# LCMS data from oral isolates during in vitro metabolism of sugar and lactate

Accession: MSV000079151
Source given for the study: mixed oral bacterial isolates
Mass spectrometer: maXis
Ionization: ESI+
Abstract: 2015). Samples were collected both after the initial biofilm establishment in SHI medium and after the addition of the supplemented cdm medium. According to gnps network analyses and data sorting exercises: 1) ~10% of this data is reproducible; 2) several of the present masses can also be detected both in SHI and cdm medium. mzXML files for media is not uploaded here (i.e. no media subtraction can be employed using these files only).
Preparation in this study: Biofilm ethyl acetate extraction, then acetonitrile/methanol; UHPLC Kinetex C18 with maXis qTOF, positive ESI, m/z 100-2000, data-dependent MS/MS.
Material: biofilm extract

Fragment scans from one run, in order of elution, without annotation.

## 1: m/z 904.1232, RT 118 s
190.966; 848 / 283.105; 2186 / 283.147; 705 / 284.110; 2664 / 383.013; 896 / 448.489; 741 / 457.920; 669 / 559.998; 681 / 590.622; 753 / 623.105; 729 / 637.947; 645 / 644.006; 10000 / 645.013; 1075 / 705.965; 1075

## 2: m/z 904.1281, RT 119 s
140.960; 561 / 158.023; 579 / 281.111; 507 / 283.104; 3647 / 284.105; 1384 / 285.096; 579 / 287.069; 471 / 644.007; 10000 / 645.015; 1909 / 659.044; 615 / 661.049; 461 / 663.035; 507 / 669.899; 461 / 705.998; 688

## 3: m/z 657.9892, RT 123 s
337.196; 7183 / 339.190; 4507 / 352.050; 7744 / 460.146; 6196 / 471.935; 7324 / 505.155; 7607 / 554.848; 8730 / 571.791; 5493 / 613.110; 7607 / 623.050; 6899 / 641.008; 6621 / 646.926; 4788 / 649.987; 6763 / 650.047; 10000

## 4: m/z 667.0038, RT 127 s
304.978; 1109 / 449.417; 1187 / 522.983; 1382 / 540.032; 953 / 599.945; 973 / 622.024; 10000 / 623.034; 1517 / 635.441; 1304 / 636.189; 1089 / 641.501; 953 / 650.007; 1031 / 657.502; 973 / 657.952; 1070 / 658.003; 1148

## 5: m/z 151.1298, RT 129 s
92.058; 1115 / 106.064; 953 / 108.053; 971 / 120.079; 1223 / 122.022; 1169 / 122.101; 1115 / 132.008; 1259 / 133.096; 1367 / 134.096; 5771 / 134.939; 1061 / 135.045; 917 / 135.105; 10000 / 136.109; 3508 / 151.129; 1133

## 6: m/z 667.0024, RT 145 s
242.948; 1063 / 313.218; 859 / 382.896; 859 / 456.980; 961 / 458.922; 798 / 508.363; 941 / 530.464; 818 / 533.002; 1268 / 574.808; 981 / 582.069; 1166 / 621.863; 1268 / 622.030; 10000 / 640.991; 1063 / 667.008; 920

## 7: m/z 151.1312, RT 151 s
110.008; 972 / 120.080; 1532 / 122.019; 913 / 122.096; 1340 / 132.005; 2976 / 132.078; 987 / 133.011; 1046 / 134.095; 5509 / 134.154; 943 / 135.103; 10000 / 136.081; 987 / 136.105; 1811 / 148.119; 958 / 151.132; 3343

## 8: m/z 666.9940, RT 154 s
154.995; 963 / 186.966; 1159 / 195.982; 1080 / 203.906; 1179 / 253.059; 982 / 394.470; 1257 / 415.962; 1100 / 506.906; 943 / 540.000; 1434 / 575.595; 1080 / 622.030; 10000 / 623.036; 1376 / 652.521; 1061 / 657.982; 943

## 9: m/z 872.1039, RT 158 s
248.894; 404 / 251.081; 1975 / 254.085; 467 / 278.146; 458 / 562.488; 853 / 564.150; 467 / 581.516; 592 / 622.027; 754 / 623.025; 431 / 644.007; 10000 / 644.111; 458 / 645.009; 1167 / 710.218; 547 / 735.851; 485

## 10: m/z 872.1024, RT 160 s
251.082; 2854 / 251.131; 788 / 296.972; 928 / 383.968; 858 / 424.336; 876 / 445.002; 945 / 503.944; 788 / 558.516; 928 / 609.778; 858 / 618.845; 981 / 644.011; 10000 / 645.007; 3521 / 706.013; 823 / 714.883; 1156

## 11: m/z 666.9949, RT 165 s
284.811; 1118 / 288.010; 1238 / 455.309; 1118 / 523.297; 1058 / 526.228; 1138 / 540.011; 1218 / 551.198; 1018 / 572.229; 1038 / 578.554; 1058 / 581.329; 1098 / 622.025; 10000 / 623.026; 1298 / 641.004; 1477 / 664.958; 1138

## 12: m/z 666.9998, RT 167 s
333.951; 1196 / 377.440; 1218 / 410.093; 1004 / 413.983; 1047 / 428.100; 940 / 472.541; 1432 / 494.291; 1047 / 557.998; 1965 / 601.731; 1367 / 622.031; 10000 / 622.097; 1047 / 623.015; 1004 / 641.001; 1089 / 650.002; 1025

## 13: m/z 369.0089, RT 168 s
129.058; 4421 / 212.965; 4761 / 292.922; 4626 / 323.008; 5376 / 327.995; 4219 / 328.990; 8027 / 330.335; 4829 / 331.935; 4558 / 338.990; 10000 / 342.836; 5171 / 348.003; 4421 / 348.996; 6123 / 351.013; 4219 / 360.014; 4558

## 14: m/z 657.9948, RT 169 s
123.995; 7271 / 323.229; 6235 / 431.016; 7661 / 504.020; 6235 / 540.878; 6362 / 542.185; 6753 / 560.955; 7793 / 595.989; 10000 / 603.964; 7661 / 622.017; 6235 / 635.411; 5845 / 640.998; 7271 / 641.133; 6621 / 650.484; 5972

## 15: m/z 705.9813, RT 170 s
173.044; 1098 / 474.047; 1058 / 516.228; 1118 / 518.008; 1776 / 560.436; 1058 / 562.006; 1537 / 582.016; 1098 / 602.016; 3174 / 603.029; 1038 / 617.657; 1238 / 644.010; 10000 / 644.152; 1218 / 645.009; 2773 / 705.978; 3633

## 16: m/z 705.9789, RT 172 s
332.995; 1103 / 430.070; 995 / 457.967; 1176 / 530.047; 1103 / 593.974; 977 / 600.998; 1410 / 602.023; 1356 / 603.008; 1808 / 644.011; 10000 / 645.006; 2495 / 646.019; 1031 / 668.972; 1085 / 677.995; 1121 / 705.972; 2947

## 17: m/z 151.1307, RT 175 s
93.075; 751 / 104.012; 719 / 107.085; 588 / 116.934; 566 / 120.082; 816 / 122.019; 631 / 122.057; 664 / 122.094; 599 / 134.095; 3222 / 134.939; 675 / 135.104; 10000 / 136.106; 936 / 149.132; 653 / 151.132; 1045

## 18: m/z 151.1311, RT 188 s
93.058; 650 / 106.064; 650 / 108.082; 661 / 110.104; 823 / 110.974; 742 / 116.942; 719 / 122.057; 684 / 130.994; 673 / 132.003; 707 / 134.096; 2401 / 135.104; 10000 / 136.106; 2111 / 148.111; 673 / 151.131; 3203

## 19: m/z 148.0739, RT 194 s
63.015; 723 / 106.001; 1395 / 106.064; 992 / 115.054; 908 / 118.060; 975 / 132.004; 1848 / 134.097; 2942 / 134.974; 1311 / 135.104; 10000

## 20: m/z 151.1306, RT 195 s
93.064; 1265 / 107.974; 837 / 120.081; 1771 / 122.017; 856 / 128.023; 798 / 131.918; 564 / 132.006; 1090 / 132.138; 798 / 134.095; 5860 / 135.104; 10000 / 136.105; 2296 / 146.995; 1070 / 151.132; 3056

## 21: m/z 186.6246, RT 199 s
109.942; 6372 / 109.996; 6763 / 113.961; 10000 / 116.083; 7061 / 125.050; 6963 / 145.942; 7256 / 148.055; 6665 / 152.063; 9312 / 156.077; 7256 / 158.060; 6665 / 161.070; 6665 / 170.068; 6274 / 173.073; 6470 / 184.087; 6763

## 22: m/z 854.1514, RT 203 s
237.115; 959 / 375.941; 1077 / 454.961; 1027 / 541.443; 1111 / 582.885; 859 / 611.401; 1111 / 611.544; 909 / 622.047; 1566 / 641.012; 892 / 644.009; 10000 / 645.019; 2407 / 646.006; 1161 / 699.566; 993 / 704.882; 859

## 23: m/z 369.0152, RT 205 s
156.043; 5825 / 250.999; 6021 / 251.923; 6699 / 289.983; 5728 / 290.922; 5825 / 297.995; 6699 / 312.933; 6216 / 334.926; 6406 / 339.656; 6118 / 348.018; 6406 / 353.957; 10000 / 355.958; 7573 / 358.126; 7671 / 360.019; 8350

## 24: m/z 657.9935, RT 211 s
299.959; 4536 / 323.974; 4536 / 332.142; 3518 / 409.005; 4443 / 506.009; 4722 / 520.959; 5093 / 522.041; 3889 / 528.948; 3796 / 565.067; 3611 / 566.019; 4167 / 601.901; 3796 / 640.996; 10000 / 641.129; 5557 / 655.849; 4814

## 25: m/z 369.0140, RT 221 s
118.987; 8047 / 145.023; 8389 / 229.012; 7588 / 246.929; 7817 / 288.982; 7700 / 294.873; 7700 / 297.991; 8735 / 327.138; 8047 / 329.001; 9194 / 329.659; 10000 / 332.939; 7700 / 348.033; 7700 / 349.877; 7930 / 353.179; 9194

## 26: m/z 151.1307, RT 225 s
91.053; 729 / 106.064; 1356 / 108.084; 1382 / 108.996; 754 / 117.074; 892 / 120.081; 1872 / 132.001; 892 / 133.008; 817 / 134.096; 2952 / 134.937; 641 / 135.104; 10000 / 136.105; 2211 / 149.115; 666 / 151.131; 2725

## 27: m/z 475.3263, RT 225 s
112.956; 847 / 219.856; 958 / 220.929; 1013 / 302.990; 921 / 323.215; 958 / 356.068; 921 / 381.103; 1013 / 382.028; 1124 / 393.976; 994 / 394.308; 921 / 397.056; 865 / 452.545; 976 / 453.051; 1252 / 475.322; 10000

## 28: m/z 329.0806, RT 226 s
136.008; 1155 / 172.030; 1252 / 199.027; 1116 / 231.071; 1252 / 245.122; 1370 / 263.052; 1155 / 267.112; 1292 / 283.076; 5088 / 301.087; 10000 / 302.084; 2544 / 310.105; 1194 / 316.785; 1174 / 319.099; 5693 / 329.078; 7339

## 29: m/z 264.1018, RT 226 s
104.986; 750 / 115.030; 645 / 129.057; 593 / 137.081; 697 / 151.041; 739 / 169.058; 770 / 170.098; 635 / 172.113; 728 / 174.989; 728 / 190.059; 801 / 214.965; 645 / 241.001; 697 / 246.124; 614 / 264.100; 10000

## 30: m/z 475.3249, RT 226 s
232.953; 594 / 283.073; 644 / 300.053; 669 / 301.088; 1212 / 319.085; 543 / 325.125; 555 / 347.079; 657 / 372.235; 657 / 398.055; 644 / 434.651; 770 / 452.545; 707 / 453.044; 657 / 453.548; 669 / 475.325; 10000
